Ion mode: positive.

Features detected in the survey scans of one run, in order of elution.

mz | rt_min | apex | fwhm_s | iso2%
592.593 | 14.60 | 1.5e1 | 6 | -
594.604 | 14.60 | 1.5e1 | 9 | -
291.900 | 14.60 | 1.0e1 | 4 | -
138.983 | 14.61 | 1.4e1 | 5 | -
256.269 | 14.62 | 4.3e1 | 6 | -
560.523 | 14.62 | 1.2e1 | 9 | -
271.100 | 14.62 | 9.1e0 | 3 | -
141.988 | 14.63 | 4.2e1 | 5 | -
639.164 | 14.63 | 1.5e1 | 6 | -
117.963 | 14.63 | 1.4e1 | 3 | -
520.475 | 14.63 | 1.0e1 | 5 | -
490.453 | 14.63 | 9.5e0 | 4 | -
245.886 | 14.64 | 3.8e1 | 2 | -
466.434 | 14.64 | 1.6e1 | 10 | -
526.535 | 14.64 | 1.0e1 | 5 | -
494.473 | 14.65 | 1.8e1 | 11 | -
186.990 | 14.65 | 3.3e1 | 4 | -
620.617 | 14.65 | 1.6e1 | 8 | -
158.968 | 14.65 | 1.5e1 | 10 | -
380.347 | 14.65 | 1.1e1 | 6 | -
313.907 | 14.65 | 1.0e1 | 4 | -
311.266 | 14.66 | 2.9e1 | 7 | -
466.281 | 14.66 | 2.0e1 | 4 | -
468.453 | 14.66 | 1.7e1 | 8 | -
270.099 | 14.66 | 1.5e1 | 8 | -
115.970 | 14.67 | 2.8e1 | 6 | -
638.326 | 14.67 | 2.2e1 | 5 | -
562.548 | 14.67 | 1.5e1 | 4 | -
438.388 | 14.67 | 1.2e1 | 3 | -
505.260 | 14.68 | 2.2e1 | 3 | -
648.649 | 14.68 | 1.3e1 | 4 | -
608.619 | 14.68 | 1.3e1 | 8 | -
574.536 | 14.68 | 1.1e1 | 5 | -
223.997 | 14.69 | 2.5e1 | 4 | -
590.577 | 14.69 | 1.5e1 | 3 | -
113.966 | 14.69 | 9.1e0 | 5 | -
465.272 | 14.70 | 5.1e1 | 5 | -
470.471 | 14.70 | 9.1e0 | 8 | -
662.674 | 14.70 | 9.1e0 | 5 | -
182.193 | 14.71 | 1.3e1 | 18 | -
510.499 | 14.71 | 1.6e1 | 6 | -
544.491 | 14.71 | 1.1e1 | 5 | -
408.373 | 14.71 | 9.1e0 | 6 | -
142.995 | 14.72 | 2.5e1 | 11 | -
534.505 | 14.72 | 2.2e1 | 5 | -
138.976 | 14.72 | 1.5e1 | 3 | -
532.495 | 14.73 | 1.6e1 | 4 | -
443.340 | 14.73 | 1.4e1 | 4 | -
186.984 | 14.74 | 3.5e1 | 5 | -
566.565 | 14.74 | 1.9e1 | 4 | -
117.959 | 14.74 | 1.5e1 | 7 | -
616.589 | 14.74 | 1.5e1 | 7 | -
241.895 | 14.75 | 2.3e1 | 5 | -
244.898 | 14.75 | 1.6e1 | 7 | -
592.579 | 14.75 | 1.4e1 | 4 | -
498.514 | 14.75 | 1.2e1 | 4 | -
478.444 | 14.75 | 1.2e1 | 4 | -
646.617 | 14.75 | 1.2e1 | 3 | -
637.636 | 14.75 | 1.0e1 | 4 | -
137.969 | 14.75 | 1.0e1 | 9 | -
149.025 | 14.75 | 9.9e0 | 4 | -
538.547 | 14.76 | 1.7e1 | 5 | -
564.556 | 14.76 | 1.6e1 | 7 | -
114.016 | 14.76 | 1.1e1 | 4 | -
610.617 | 14.76 | 1.1e1 | 3 | -
223.994 | 14.76 | 2.0e1 | 9 | -
534.515 | 14.76 | 1.8e1 | 4 | -
311.261 | 14.76 | 1.7e1 | 3 | -
492.459 | 14.76 | 1.7e1 | 7 | -
338.342 | 14.76 | 1.3e1 | 3 | -
100.965 | 14.76 | 9.1e0 | 4 | -
165.994 | 14.77 | 2.0e1 | 10 | -
630.604 | 14.77 | 1.1e1 | 10 | -
650.668 | 14.77 | 1.0e1 | 5 | -
790.601 | 14.77 | 9.1e0 | 5 | -
626.640 | 14.77 | 8.5e0 | 3 | -
568.601 | 14.78 | 2.0e1 | 5 | -
271.095 | 14.78 | 9.1e0 | 3 | -
145.959 | 14.79 | 3.4e1 | 9 | -
523.513 | 14.79 | 1.5e1 | 3 | -
182.967 | 14.80 | 3.4e1 | 11 | -
562.547 | 14.80 | 1.8e1 | 7 | -
546.511 | 14.80 | 1.4e1 | 3 | -
552.558 | 14.81 | 1.9e1 | 11 | -
114.019 | 14.81 | 1.1e1 | 3 | -
564.548 | 14.82 | 1.8e1 | 7 | -
536.532 | 14.82 | 1.5e1 | 3 | -
286.917 | 14.82 | 1.5e1 | 4 | -
138.980 | 14.82 | 1.3e1 | 4 | -
141.984 | 14.82 | 5.2e1 | 6 | -
311.266 | 14.82 | 2.0e1 | 8 | -
646.640 | 14.82 | 1.8e1 | 5 | -
632.619 | 14.82 | 1.5e1 | 8 | -
186.982 | 14.83 | 3.3e1 | 3 | -
580.589 | 14.83 | 2.0e1 | 5 | -
622.634 | 14.83 | 1.8e1 | 7 | -
448.255 | 14.83 | 1.6e1 | 6 | -
560.528 | 14.83 | 1.6e1 | 4 | -
648.648 | 14.83 | 1.5e1 | 3 | -
558.508 | 14.83 | 1.2e1 | 5 | -
576.552 | 14.84 | 2.2e1 | 7 | -
614.558 | 14.84 | 1.3e1 | 5 | -
927.272 | 14.84 | 1.2e1 | 5 | -
101.971 | 14.84 | 8.3e0 | 5 | -
313.281 | 14.85 | 4.9e1 | 3 | -
620.623 | 14.85 | 2.4e1 | 4 | -
482.469 | 14.85 | 2.0e1 | 3 | -
594.601 | 14.85 | 2.0e1 | 9 | -
658.643 | 14.85 | 1.4e1 | 4 | -
609.609 | 14.85 | 1.2e1 | 3 | -
686.661 | 14.85 | 8.2e0 | 3 | -
182.969 | 14.86 | 3.2e1 | 6 | -
165.993 | 14.86 | 2.0e1 | 2 | -
453.780 | 14.86 | 1.6e1 | 5 | -
144.990 | 14.86 | 1.6e1 | 9 | -
582.610 | 14.86 | 1.5e1 | 7 | -
758.572 | 14.86 | 1.5e1 | 5 | -
602.581 | 14.86 | 1.1e1 | 8 | -
504.455 | 14.86 | 1.0e1 | 6 | -
467.283 | 14.87 | 1.3e1 | 3 | -
577.546 | 14.87 | 1.3e1 | 5 | -
113.972 | 14.87 | 1.2e1 | 5 | -
102.126 | 14.87 | 8.4e0 | 6 | -
313.277 | 14.87 | 4.8e1 | 19 | -
282.286 | 14.87 | 3.8e1 | 7 | -
594.590 | 14.87 | 2.4e1 | 8 | -
480.464 | 14.87 | 1.8e1 | 5 | -
601.571 | 14.87 | 1.1e1 | 5 | -
145.956 | 14.88 | 3.4e1 | 4 | -
536.516 | 14.88 | 1.9e1 | 8 | -
634.629 | 14.88 | 1.4e1 | 5 | -
549.521 | 14.88 | 1.1e1 | 6 | -
207.018 | 14.88 | 1.0e1 | 5 | -
608.613 | 14.89 | 2.1e1 | 8 | -
566.575 | 14.89 | 2.0e1 | 3 | -
574.536 | 14.89 | 1.6e1 | 7 | -
449.265 | 14.89 | 1.2e1 | 3 | -
715.213 | 14.89 | 9.1e0 | 4 | -
223.996 | 14.90 | 2.9e1 | 5 | -
494.477 | 14.90 | 2.1e1 | 9 | -
618.612 | 14.90 | 1.8e1 | 9 | -
610.637 | 14.90 | 1.8e1 | 4 | -
662.673 | 14.90 | 1.4e1 | 4 | -
485.287 | 14.90 | 1.2e1 | 5 | -
539.199 | 14.91 | 2.5e1 | 14 | -
110.020 | 14.91 | 2.3e1 | 16 | -
518.485 | 14.91 | 1.6e1 | 6 | -
526.538 | 14.91 | 1.5e1 | 4 | -
385.288 | 14.91 | 1.0e1 | 3 | -
522.515 | 14.92 | 2.8e1 | 8 | -
568.575 | 14.92 | 1.9e1 | 3 | -
182.191 | 14.92 | 1.2e1 | 3 | -
536.529 | 14.93 | 2.4e1 | 4 | -
604.596 | 14.93 | 1.7e1 | 3 | -
579.572 | 14.93 | 1.5e1 | 2 | -
158.972 | 14.93 | 1.5e1 | 4 | -
246.886 | 14.93 | 1.2e1 | 7 | -
520.493 | 14.93 | 2.4e1 | 8 | -
467.291 | 14.93 | 1.7e1 | 7 | -
628.579 | 14.93 | 1.6e1 | 6 | -
607.594 | 14.93 | 1.5e1 | 4 | -
715.198 | 14.93 | 1.2e1 | 3 | -
676.668 | 14.93 | 1.1e1 | 5 | -
552.550 | 14.94 | 2.4e1 | 3 | -
286.913 | 14.94 | 2.2e1 | 8 | -
100.962 | 14.94 | 1.8e1 | 5 | -
540.191 | 14.94 | 9.1e0 | 6 | -
624.639 | 14.95 | 1.4e1 | 4 | -
505.259 | 14.96 | 2.4e1 | 8 | -
510.499 | 14.96 | 2.2e1 | 5 | -
650.655 | 14.96 | 1.8e1 | 3 | -
616.583 | 14.96 | 1.7e1 | 12 | -
661.659 | 14.96 | 1.4e1 | 5 | -
646.624 | 14.97 | 1.5e1 | 6 | -
492.456 | 14.97 | 1.3e1 | 4 | -
145.961 | 14.98 | 4.4e1 | 7 | -
606.605 | 14.98 | 2.8e1 | 10 | -
594.611 | 14.98 | 2.4e1 | 5 | -
117.965 | 14.98 | 2.0e1 | 8 | -
636.643 | 14.98 | 1.9e1 | 10 | -
101.968 | 14.98 | 1.3e1 | 10 | -
467.277 | 14.98 | 1.3e1 | 4 | -
113.520 | 14.98 | 1.1e1 | 4 | -
128.954 | 14.98 | 8.4e0 | 4 | -
447.252 | 14.98 | 3.9e1 | 7 | -
630.609 | 14.98 | 1.6e1 | 4 | -
506.477 | 14.99 | 2.2e1 | 7 | -
596.601 | 14.99 | 1.8e1 | 7 | -
554.560 | 14.99 | 1.8e1 | 5 | -
579.577 | 14.99 | 1.3e1 | 3 | -
187.989 | 14.99 | 1.2e1 | 6 | -
182.971 | 15.00 | 4.4e1 | 4 | -
566.568 | 15.00 | 3.2e1 | 6 | -
620.610 | 15.00 | 2.0e1 | 6 | -
498.489 | 15.00 | 1.9e1 | 3 | -
282.289 | 15.00 | 1.7e1 | 4 | -
314.275 | 15.00 | 1.3e1 | 5 | -
584.608 | 15.00 | 1.1e1 | 7 | -
605.574 | 15.00 | 1.0e1 | 2 | -
611.617 | 15.00 | 8.8e0 | 4 | -
